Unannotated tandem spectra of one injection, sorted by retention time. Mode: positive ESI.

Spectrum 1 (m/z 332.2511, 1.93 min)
98.0988:55 105.0329:219 141.0216:49 141.0571:53 143.0856:44 145.0160:51 145.0471:47 149.0322:53 149.0606:999 150.0624:162 151.0652:55 152.0987:49 173.0131:47 189.0432:49 193.1299:42 197.1330:49 199.1782:206 200.1876:51 204.0644:55 206.9401:44 209.1051:44 219.1305:166 225.8643:44 227.0192:44 227.1765:100 240.0337:49 243.0370:47 244.1262:47 249.0402:49 253.0376:47 268.0876:62 293.0072:47 306.1622:47 312.1082:58 315.1362:53 323.1163:49

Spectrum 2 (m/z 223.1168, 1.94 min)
96.0907:464 109.0661:339 110.0651:357 114.9702:375 115.0512:339 116.0679:410 117.9784:375 118.0648:357 125.0344:482 132.0462:446 139.0711:375 141.9565:999 145.1022:339 148.1137:375 151.0755:375 153.0810:357 155.0156:339 161.1295:393 163.0634:482 165.0548:339 179.1147:464 186.0183:339 187.1182:339 187.9104:482 197.1290:731 204.9685:339 205.0849:339 205.1307:339 207.0347:375 207.1374:785 208.1086:357 215.0197:339 215.1161:464 217.0742:375 221.0833:321 221.1206:375

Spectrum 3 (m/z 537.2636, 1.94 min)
121.8821:83 136.0746:56 145.0998:58 152.0251:67 155.0800:58 168.9885:56 221.0792:75 223.0941:97 224.1007:58 225.1127:142 226.1064:58 292.0821:70 336.2197:83 337.1042:999 338.1059:287 339.1134:64 365.1308:92 366.1433:64 368.1498:58 383.7188:67 391.1895:58 396.1599:70 405.2137:81 418.6871:58 425.1640:58 426.4194:83 429.5206:75 469.7248:72 501.6847:64 507.4950:61 524.2067:58 530.7592:61 531.6069:61 533.8922:61 534.9125:72 535.2482:64

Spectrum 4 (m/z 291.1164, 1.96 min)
103.0149:100 111.0414:81 123.0446:366 124.0484:81 137.0970:93 139.0394:999 140.0409:81 147.0443:54 148.0920:96 153.0538:77 156.0745:100 163.0736:73 165.0539:193 167.1098:85 169.0455:73 183.1041:73 202.1320:77 203.0659:81 204.0701:77 207.0666:278 211.1109:89 217.0773:77 219.0826:85 233.0638:85 237.1119:85 249.0831:66 250.0829:85 262.0412:73 268.1560:96 268.9836:81 275.0729:77

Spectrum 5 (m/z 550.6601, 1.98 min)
159.0919:462 168.0836:500 179.1042:481 217.0832:722 235.1063:500 259.0991:777 280.1384:444 291.0838:832 303.1432:462 337.1046:999 337.1466:518 337.6615:481 338.1129:610 349.1822:740 366.6905:518 405.1999:462 410.0872:592 422.2137:555 428.0800:462 448.2126:481 450.7121:481 475.5646:536 493.2509:500 494.2317:444 495.2355:536 522.7332:444 534.2220:444 536.2336:444 536.8828:684 538.4995:518 538.9901:444 544.6045:444 544.9338:796 545.2812:610 545.5914:444

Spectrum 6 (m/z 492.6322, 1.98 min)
105.0305:78 123.0453:81 139.0392:295 165.0565:74 175.1221:78 181.0518:78 199.1217:81 203.0744:81 215.1133:78 231.0995:93 236.0553:81 244.1511:84 266.1348:74 291.0851:999 292.0901:233 300.1391:74 319.1762:84 337.1060:112 360.1186:90 360.7187:84 378.6938:78 379.7065:84 390.2270:78 402.1700:78 402.2179:81 408.2048:133 422.2076:202 444.6838:78 450.7242:99 474.1609:87 479.1352:81 486.5741:84 486.9073:226 489.2925:87 489.7204:81 489.9712:96

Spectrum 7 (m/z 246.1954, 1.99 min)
95.0587:65 97.0266:53 116.0600:53 125.0611:56 129.0840:62 139.0501:62 144.0988:118 163.0000:73 169.0904:45 186.0998:65 187.0974:999 188.1027:113 188.8984:65 192.0377:68 200.0232:53 217.0655:82 229.1270:70 230.0096:53

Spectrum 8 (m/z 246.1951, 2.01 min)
96.9953:66 126.0592:63 129.0749:63 130.0616:57 132.1005:114 133.1039:63 135.0815:57 137.0645:63 139.0784:66 141.0547:60 141.0878:66 147.0751:66 151.0364:57 163.1168:69 165.0523:60 169.0946:57 171.1198:69 176.0626:75 178.9990:81 187.0954:999 188.1012:108 189.0997:66 191.1485:60 192.0346:96 198.1353:60 202.0105:90 202.1094:69 204.0899:60 207.0460:57 210.1212:63 213.0566:72 224.0811:60 225.0673:57 226.0919:66 226.1902:84 227.1810:57

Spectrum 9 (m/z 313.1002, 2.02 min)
105.0339:395 106.0353:133 109.0683:80 128.1640:73 136.8248:96 141.0547:80 148.9545:63 149.0591:999 150.0643:110 167.0738:86 168.0131:63 171.0964:63 193.0830:73 196.0475:73 196.1004:70 204.0701:80 213.9949:66 217.1593:66 235.0483:63 247.0893:100 250.1427:80 251.2413:66 253.0227:80 271.0450:80 273.1702:76 274.8091:80 283.1005:63 288.0966:73 295.1142:70 296.1294:70 311.2553:100

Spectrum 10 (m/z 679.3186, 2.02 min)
115.0832:49 127.0500:38 151.8291:40 163.0787:37 165.0574:35 177.1035:40 186.0808:42 213.0827:42 220.8193:37 230.1212:47 243.1053:37 248.1092:35 251.1216:47 291.0890:44 301.0682:42 325.9533:38 337.1053:807 338.1062:225 339.1058:63 341.1373:42 343.1674:47 357.9260:35 359.1042:44 364.9829:35 365.1357:999 366.1396:371 373.1105:40 419.2448:40 447.0809:42 452.0298:37 584.9619:44 594.7495:54 657.2736:40 672.5457:47 676.6406:44 677.3597:38

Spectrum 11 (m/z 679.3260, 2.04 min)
110.0684:36 111.0581:38 137.0784:45 143.0809:44 150.0655:36 180.0847:36 181.0491:36 199.0207:44 262.0799:51 265.1044:40 274.0945:42 291.0774:42 300.0840:44 309.1508:38 335.1490:54 335.1963:38 337.1047:608 338.1045:134 339.1125:42 365.1363:999 366.1363:289 367.1418:122 368.0776:38 395.8041:47 458.2310:44 468.2139:40 498.1821:49 522.7195:49 523.6655:47 534.2325:58 542.7678:44 551.6367:45 633.2453:51 645.3046:54 667.0351:44 676.3021:89

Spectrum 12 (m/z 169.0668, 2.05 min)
93.0345:47 99.0463:40 107.0855:67 108.0223:44 109.0267:130 109.0645:71 110.0362:69 111.0088:116 111.0369:36 112.0198:45 113.0131:36 115.0534:36 120.0367:38 123.0461:40 123.0837:36 125.0256:45 125.0605:210 125.0967:36 126.0321:218 126.0659:38 127.0388:38 128.0987:38 131.0521:38 137.9668:42 139.0384:44 141.0547:999 141.0902:53 142.0576:181 144.9586:42 147.0655:42 151.0400:92 151.0769:60 152.0031:44 152.0390:40 152.0729:45 154.0253:56

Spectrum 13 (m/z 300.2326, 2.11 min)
122.0362:92 133.0858:400 134.0883:50 137.0591:463 151.0755:41 171.0977:33 177.1112:279 178.1138:63 195.1217:98 197.1293:48 227.1083:31 239.1471:102 240.1500:35 273.1134:57 283.1751:999 284.1787:160

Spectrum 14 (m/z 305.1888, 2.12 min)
93.0361:41 94.0405:74 113.0088:40 115.0874:47 119.0454:40 122.0376:145 129.1010:43 130.1478:41 136.1024:41 137.0598:999 138.0619:123 139.0930:55 155.1333:40 163.0609:45 169.0637:99 179.0611:41 187.0448:40 187.0719:43 197.0593:62 198.0722:41 199.0374:43 200.0513:41 205.0766:40 209.0798:40 216.1262:47 230.0759:40 239.9997:43 241.0808:43 271.9130:40 282.2313:40 285.1413:43 303.0772:52

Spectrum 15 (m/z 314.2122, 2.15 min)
103.0371:58 105.0335:278 106.0371:55 106.0640:55 110.0693:64 120.0809:64 121.0582:58 126.0770:55 129.1088:70 137.0543:67 149.0587:999 150.0627:158 151.0681:64 165.0242:58 165.0906:58 167.0891:58 168.0775:64 173.0340:58 197.1247:73 198.1281:67 200.2369:61 221.0867:67 223.0940:102 240.9524:55 254.1774:58 269.0976:64 272.0993:58 275.1420:55 277.1872:58 279.1448:55 280.1942:61 289.2755:55 297.1554:73 298.1569:88

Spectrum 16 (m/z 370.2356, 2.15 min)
96.0888:264 103.0249:305 105.0671:333 108.0656:278 109.0724:347 110.0317:264 110.0716:319 111.0644:291 121.0407:347 137.9457:389 144.0933:333 171.0994:999 191.0632:319 204.0331:278 207.1003:305 223.0938:763 232.0675:291 233.1591:264 235.0756:264 237.0643:291 241.0467:486 270.7472:278 271.1104:347 275.1057:264 279.0539:264 287.1019:333 288.0662:264 290.0470:361 290.1723:278 296.0985:264 323.2238:291 324.1907:583 325.1843:458 345.1664:305 353.3068:291 367.6579:375

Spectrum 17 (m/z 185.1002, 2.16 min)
99.0423:30 110.0344:137 112.0471:100 123.0795:40 125.0599:245 126.0604:79 127.0355:62 127.0657:30 128.0379:30 131.0407:32 134.0326:64 137.0973:32 137.9970:40 139.0385:90 141.0901:65 141.9628:58 142.9880:33 147.0823:50 151.0754:58 152.0472:32 153.0542:999 154.0618:450 155.0685:115 159.0818:32 159.9739:30 163.0253:30 165.0701:43 165.0925:37 169.0880:32 169.1281:36 170.0545:180 171.0651:58 174.0581:32 183.1039:75

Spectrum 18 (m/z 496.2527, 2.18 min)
107.0532:44 110.9769:40 124.9922:39 125.0593:55 127.0352:40 139.0394:87 153.0547:193 154.0619:64 155.0328:52 162.0343:42 170.0580:235 185.0807:999 186.0861:156 193.1326:44 196.0725:42 203.0672:45 207.1146:40 209.0781:52 221.0438:44 227.0978:45 241.0685:42 245.0496:42 251.0974:62 258.2093:39 268.0680:44 279.0472:44 281.1007:114 281.1535:42 283.1104:42 317.1286:87 339.1096:39 347.1342:141 396.2233:44 424.2504:44 476.2592:42 493.1673:49

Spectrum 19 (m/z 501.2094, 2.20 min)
105.0651:932 115.0342:766 123.0483:799 130.9816:666 135.0146:666 136.1211:700 169.1334:700 197.0901:766 215.1250:799 217.0656:833 239.1106:833 251.1279:700 251.1752:733 254.1712:766 271.0811:666 279.0640:733 283.1493:700 292.0450:766 298.1035:700 315.0855:766 325.0567:700 366.6981:833 370.1441:966 371.1239:799 380.2103:766 389.2065:866 401.7161:999 410.1637:866 435.1638:799 456.2456:932 472.2363:733 488.2563:700 491.5612:833 498.2220:700 499.0123:700 499.2744:966

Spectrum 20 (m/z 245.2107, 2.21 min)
95.0464:300 123.0814:400 125.0567:316 127.0743:450 132.1000:433 133.1062:400 136.0886:350 138.0882:366 149.0954:583 151.1115:782 153.0908:999 169.1205:333 171.1198:333 179.1415:400 185.9398:383 189.0898:350 199.1864:333 200.0514:400 204.0758:466 205.1337:333 207.1404:316 211.1320:333 212.0508:466 212.1087:333 214.0619:366 217.0275:316 229.0638:350 232.0949:450 243.1514:366

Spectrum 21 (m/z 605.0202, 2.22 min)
137.0365:338 139.0478:239 165.0536:274 182.0813:478 184.0712:380 187.0748:309 253.1073:239 289.1142:450 300.1278:324 314.1488:239 337.1637:443 365.1342:999 422.2029:429 424.1974:260 447.2005:281 450.7175:281 471.7093:352 494.2444:401 495.2305:239 502.2239:281 512.2424:232 522.7422:429 544.9365:542 560.2552:422 569.3009:246 571.2644:316 598.9556:338 599.2855:295 599.6127:309

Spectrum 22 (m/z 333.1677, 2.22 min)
94.0405:145 105.0328:310 118.0644:203 122.0383:75 123.0446:336 128.0627:60 137.0594:999 138.0625:105 139.0536:90 142.9953:63 149.0602:764 150.0631:173 151.0415:95 152.0399:65 158.1004:63 161.0589:100 167.0697:949 168.0733:80 184.0470:60 185.0623:65 188.0700:323 189.0752:90 189.1034:70 194.0816:68 195.1244:68 196.0572:78 198.0750:75 199.0880:68 205.0975:83 209.0936:63 217.0187:73 243.0975:110 271.0975:145 303.1258:115 315.1210:105 322.1632:75

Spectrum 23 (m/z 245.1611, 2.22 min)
95.0511:267 99.0424:408 109.0600:324 113.0596:310 126.9806:352 127.0859:267 129.0671:507 129.1066:408 132.1019:647 135.0192:422 145.0831:267 150.9827:338 151.0706:267 152.1110:296 153.0901:760 154.0913:296 156.0820:296 169.1179:267 169.1386:310 186.0863:282 192.0539:352 197.1277:999 198.1301:282 201.0559:324 204.0559:296 210.1501:352 211.1340:267 216.0679:310 219.9840:267 224.0662:338 225.0750:296 225.1150:282 230.0820:282 240.9464:436 243.0452:324 243.1341:324

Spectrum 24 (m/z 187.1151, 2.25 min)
81.0711:47 93.0324:41 95.0129:124 95.0335:49 95.0490:41 95.0829:49 97.1089:47 98.0339:47 107.0862:45 109.0621:51 110.0356:75 111.0398:61 112.0472:45 113.0237:43 114.9745:45 117.0689:41 121.1021:41 123.0803:209 125.0591:284 125.0990:47 126.0636:101 133.0650:51 138.0345:75 139.0328:47 141.0891:89 151.0762:87 152.0718:45 153.0548:999 153.0889:73 154.0222:47 154.0608:367 155.0658:148 169.0871:91 170.0607:118 170.0889:47 185.0817:525

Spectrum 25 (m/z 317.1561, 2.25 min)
105.0333:205 121.0300:66 133.0273:85 139.0403:112 149.0598:568 150.0620:82 167.0702:191 170.0563:76 177.0546:53 179.0350:69 181.0504:66 181.0839:58 182.0599:139 185.0803:141 194.0574:510 195.0632:105 197.0811:754 198.0855:84 203.0686:109 204.0778:75 209.0808:999 210.0852:137 219.0631:56 219.1043:119 221.0815:120 223.0977:79 225.0774:63 227.0928:461 235.0976:171 236.0997:53 251.0916:388 263.0933:579 264.0945:103 281.1023:394 282.1035:122 299.1126:64

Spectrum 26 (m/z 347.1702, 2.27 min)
105.0359:56 110.0353:59 125.0593:104 126.0638:41 139.0392:104 141.0690:65 153.0554:171 154.0583:94 163.0753:63 170.0542:53 185.0808:999 186.0863:145 187.1086:193 188.1110:70 189.0678:51 197.1002:51 210.0955:47 211.0759:209 214.1204:59 215.1000:119 216.0739:41 229.1302:42 231.0909:39 245.1278:39 246.1402:53 251.1117:63 254.0890:54 257.0929:54 261.0576:39 268.0667:45 275.1047:76 283.1342:47 293.1149:101 300.1922:73 303.0883:47 311.1248:74

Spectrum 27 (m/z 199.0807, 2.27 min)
95.0491:66 97.0297:86 116.9829:77 120.0172:66 121.0234:71 123.0419:140 123.0817:106 125.0232:166 125.0612:63 128.0246:80 128.9531:77 137.0569:68 137.0979:83 138.0953:63 139.0174:74 140.0459:999 140.9297:63 141.0471:114 141.0685:100 141.9630:71 146.0287:77 148.0413:68 149.9853:77 154.0569:63 155.0703:434 158.0455:71 163.1144:77 167.0636:68 173.0762:117 179.0730:66 181.0489:351 181.0867:191 182.0553:205 183.0666:97 197.0825:88 197.1123:126

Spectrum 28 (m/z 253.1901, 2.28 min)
93.0699:95 94.0708:84 111.0435:77 120.0836:168 127.0462:80 129.0615:91 130.0799:77 142.0791:98 145.0628:73 148.1405:157 149.0590:73 153.0960:69 156.0746:80 163.0746:77 173.1310:69 179.9674:87 181.0921:84 187.0042:77 189.0543:80 191.0798:55 193.0859:77 197.0958:84 200.0712:109 211.0071:98 215.0230:69 217.1038:69 218.1186:139 219.2005:69 229.0339:87 233.1125:80 235.1446:69 236.1134:77 239.0769:73 251.0853:80 251.1269:999

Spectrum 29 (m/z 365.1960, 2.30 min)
109.0662:82 119.0693:93 132.1034:100 133.0512:93 157.1294:86 161.0589:82 175.0748:75 177.0560:72 183.0288:79 205.0967:93 211.0697:90 212.1550:86 224.0484:97 242.0617:93 242.1112:79 243.1000:190 245.1088:79 248.1249:79 253.0819:72 256.1210:79 263.1366:75 269.1597:93 274.0779:79 281.1803:75 303.0808:143 305.1509:118 307.0674:79 310.1794:100 333.7055:79 341.1814:79 341.7104:82 346.1645:79 350.0743:75 362.8325:90 363.1630:999 363.2265:75

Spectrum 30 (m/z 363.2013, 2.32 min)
98.9731:270 105.0318:581 106.0373:270 111.9840:311 120.0867:405 123.0416:446 143.0879:378 143.1166:297 153.0023:257 163.0727:999 164.0785:945 165.0861:257 167.0814:283 171.1171:283 171.1509:337 173.0628:270 179.0562:378 185.0056:324 185.1652:257 187.0692:270 191.0879:297 194.0871:337 209.1022:392 223.0495:283 230.1241:257 231.0963:270 243.0990:297 277.0548:324 285.1559:297 301.1007:418 305.1682:216 319.1689:257 328.1429:257 332.1708:270 344.1107:257 361.2360:230

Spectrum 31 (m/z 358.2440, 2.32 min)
103.0376:220 104.8512:76 105.0323:617 131.0704:94 131.1089:72 132.1011:87 133.0831:137 137.0621:133 137.1808:72 139.0336:72 143.1165:79 147.1161:97 159.1144:76 163.0766:999 164.0805:72 165.0982:76 197.1374:76 201.1241:83 207.1233:83 208.1229:79 209.1380:126 223.0760:76 229.1191:87 234.1416:83 235.1184:141 242.1699:90 269.1107:105 295.1721:155 299.0858:83 313.0789:79 313.1100:79 323.1737:148 338.1473:101 341.1809:592 342.1919:79 355.3052:76

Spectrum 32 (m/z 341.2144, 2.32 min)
99.9764:58 103.0435:52 105.0337:350 116.0644:66 132.0988:52 133.0856:173 139.0477:91 148.1161:55 149.0928:69 151.0681:63 157.0845:63 163.0760:999 164.0788:107 168.1780:52 186.0889:72 189.1252:58 195.1188:55 217.0801:63 217.1035:72 222.0885:80 227.9337:58 229.1149:58 233.0529:63 240.1260:55 242.1885:55 243.0959:61 265.1075:61 283.1706:63 295.0799:63 296.1841:74 318.1042:61 319.0766:94 322.1503:58 327.1984:107 339.1085:55 339.1380:74

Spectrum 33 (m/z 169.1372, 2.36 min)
91.0562:52 101.1147:39 105.0711:41 108.0841:46 108.1027:46 110.0608:42 110.1026:48 111.0862:42 111.1020:50 112.0748:73 113.9641:41 117.0709:37 123.0459:39 123.0813:46 123.1143:37 124.1119:95 126.9491:48 126.9648:37 127.1082:42 128.1086:39 129.1145:50 133.0419:56 134.0946:114 139.0429:46 139.1109:39 141.0569:42 150.0556:42 151.0387:46 151.0697:35 152.0741:52 152.1070:999 153.1095:156

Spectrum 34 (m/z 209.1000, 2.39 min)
97.0637:192 99.0422:275 102.0456:160 105.0339:352 107.0840:141 109.0632:173 110.0629:141 116.0556:154 121.0626:141 123.0807:301 125.9832:160 128.0558:147 131.0846:237 135.0791:359 137.0946:147 137.1318:167 147.1184:154 149.0594:999 149.0976:333 153.0194:141 153.0465:147 153.0942:372 159.0340:167 160.0511:167 163.9480:179 167.1089:295 175.0798:167 177.0556:147 182.0910:167 185.0460:154 192.1501:167 192.1805:160 192.9833:141 194.0537:154 207.0988:448 207.1415:243

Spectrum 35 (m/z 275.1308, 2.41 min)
111.0391:88 117.0570:107 118.0638:100 118.1446:88 128.0505:84 128.0631:175 129.0683:215 130.0687:88 139.0733:183 140.0575:84 143.0698:96 145.0565:100 147.0773:84 154.0609:96 156.0798:219 159.0906:474 167.0743:151 167.1173:100 168.0799:100 171.1196:96 182.0829:92 183.0877:167 184.0795:127 185.0834:92 188.0656:135 202.0850:999 203.0882:103 223.1379:159 237.9250:88 239.1264:92 240.0633:147 243.1199:199 257.0879:88 257.1082:92 257.2451:139 258.0768:295

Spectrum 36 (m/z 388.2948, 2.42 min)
133.0859:393 134.0891:32 177.1124:285 221.1379:83 265.1642:32 283.1760:50 327.2011:54 371.2277:999 372.2312:181

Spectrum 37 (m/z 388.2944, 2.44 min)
133.0866:372 177.1119:288 221.1385:106 265.1667:39 283.1740:67 327.1999:62 371.2282:999 372.2307:195 373.2376:38

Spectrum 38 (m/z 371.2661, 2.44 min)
103.0552:65 117.0946:65 132.1024:65 133.0854:999 134.0862:127 136.0750:104 145.0548:62 154.9958:65 169.0894:65 175.1010:65 177.1123:547 178.1153:52 195.0938:65 197.1067:68 200.0766:104 202.0924:68 203.1395:62 221.1358:130 222.1447:75 225.0821:62 227.1719:62 235.1610:62 239.1430:156 243.0680:62 245.1492:62 252.1117:104 280.1584:65 299.1237:65 321.1753:124 352.1544:91 353.1648:72 355.2003:72 355.2300:59 356.2052:68 364.6752:88 369.1530:111

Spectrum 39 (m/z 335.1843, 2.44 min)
105.0182:298 106.0373:350 111.1167:324 123.1186:298 129.0975:350 143.1160:623 149.0591:999 150.0659:584 153.0244:285 155.0404:298 163.0735:337 165.0267:363 171.0625:311 171.1171:324 181.0865:285 181.1052:324 193.0525:350 193.1382:311 195.1021:350 205.1564:324 206.1486:298 224.1227:311 249.0809:311 281.1068:376 284.1953:311 291.1586:285 292.0617:311 293.1178:298 305.1332:298 317.1380:753 318.2177:311 319.1263:337 319.1714:324 320.1642:285 333.1497:493 333.2370:285

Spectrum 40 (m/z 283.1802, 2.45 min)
103.0431:181 105.0329:645 109.0412:197 115.0554:252 127.1082:181 128.0604:212 134.0782:149 135.0838:181 147.1160:149 155.0181:149 155.0849:189 163.0406:173 167.9898:149 171.0599:189 172.1199:165 173.0549:157 181.2015:165 184.0630:157 189.0869:189 191.0981:197 199.1103:149 200.1581:197 204.0331:173 205.1478:149 208.1028:149 212.0999:157 213.1290:157 213.1842:157 217.0146:173 222.1062:157 247.1330:267 263.0946:212 265.0363:165 265.1469:739 281.1035:197 281.1330:999

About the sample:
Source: Homo sapiens
Instrument: maXis
Sample: material: skin swab
Study: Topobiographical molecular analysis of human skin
